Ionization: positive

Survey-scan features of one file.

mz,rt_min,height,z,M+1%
538.539,17.06,5.1e1,-,-
595.610,17.06,3.6e1,-,-
949.498,17.06,3.4e1,-,-
967.546,17.06,3.2e1,-,-
567.580,17.06,3.1e1,-,-
848.508,17.06,2.9e1,-,-
586.538,17.06,2.9e1,-,-
910.517,17.06,2.6e1,-,-
558.502,17.06,2.4e1,-,-
661.650,17.06,2.4e1,-,-
612.639,17.06,2.4e1,-,-
555.574,17.06,2.2e1,-,-
626.669,17.06,2.2e1,-,-
691.499,17.06,2.1e1,-,-
995.537,17.06,2.1e1,-,-
102.096,17.06,1.7e1,-,-
742.710,17.06,1.5e1,-,-
1027.567,17.06,6.7e1,-,-
550.537,17.06,6.2e1,-,-
564.549,17.06,6.0e1,1,55
664.671,17.06,5.2e1,-,-
888.523,17.06,5.0e1,-,-
568.580,17.06,4.9e1,-,-
674.655,17.06,4.8e1,-,-
581.588,17.06,4.2e1,-,-
690.671,17.06,4.2e1,-,-
663.660,17.06,3.7e1,-,-
496.479,17.06,3.1e1,-,-
910.495,17.06,2.6e1,-,-
645.622,17.06,2.6e1,-,-
217.112,17.06,2.4e1,-,-
498.503,17.06,2.4e1,-,-
103.961,17.06,1.9e1,-,-
676.672,17.07,5.5e1,-,-
182.196,17.07,4.7e1,-,-
540.556,17.07,4.2e1,-,-
629.577,17.07,3.6e1,-,-
577.544,17.07,3.6e1,-,-
702.686,17.07,3.6e1,-,-
597.617,17.07,3.3e1,-,-
445.325,17.07,2.9e1,-,-
547.497,17.07,2.6e1,-,-
452.415,17.07,2.2e1,-,-
507.469,17.07,2.1e1,-,-
506.469,17.07,1.7e1,-,-
484.492,17.07,1.7e1,-,-
648.646,17.08,6.4e1,1,54
602.563,17.08,5.4e1,-,-
609.620,17.08,4.3e1,-,-
549.523,17.08,3.7e1,-,-
692.701,17.08,3.4e1,-,-
623.640,17.08,3.0e1,-,-
643.595,17.08,2.9e1,-,-
559.499,17.08,2.8e1,-,-
869.456,17.08,2.4e1,-,-
632.617,17.09,6.3e1,-,-
182.193,17.09,5.4e1,-,-
652.672,17.09,4.6e1,-,-
102.129,17.09,3.5e1,-,-
641.576,17.09,2.7e1,-,-
575.409,17.09,2.5e1,-,-
585.510,17.09,2.4e1,-,-
855.491,17.09,2.1e1,-,-
630.601,17.10,5.4e1,-,-
678.680,17.10,4.8e1,-,-
593.578,17.10,4.3e1,-,-
321.325,17.10,3.7e1,-,-
522.507,17.10,3.6e1,-,-
706.713,17.10,3.2e1,-,-
887.468,17.10,2.7e1,-,-
620.619,17.11,6.5e1,-,-
638.652,17.11,5.3e1,-,-
621.620,17.11,4.5e1,-,-
524.516,17.11,4.5e1,1,52
628.579,17.11,4.2e1,-,-
357.270,17.11,3.8e1,-,-
647.628,17.11,3.7e1,-,-
688.674,17.11,3.6e1,-,-
682.637,17.11,3.5e1,-,-
572.529,17.11,1.9e1,-,-
541.562,17.11,1.7e1,-,-
607.598,17.12,5.8e1,-,-
560.515,17.12,4.4e1,-,-
443.332,17.12,3.9e1,-,-
549.514,17.12,3.4e1,-,-
599.519,17.12,3.1e1,-,-
512.523,17.12,3.1e1,-,-
535.501,17.12,2.7e1,-,-
712.684,17.12,2.7e1,-,-
368.396,17.12,2.7e1,-,-
909.475,17.12,2.2e1,-,-
897.464,17.12,1.8e1,-,-
327.261,17.12,1.7e1,-,-
505.449,17.12,1.7e1,-,-
596.607,17.12,6.9e1,-,-
600.550,17.12,3.7e1,-,-
689.690,17.12,2.0e1,-,-
867.445,17.12,2.0e1,-,-
552.554,17.13,6.0e1,-,-
593.590,17.13,4.8e1,-,-
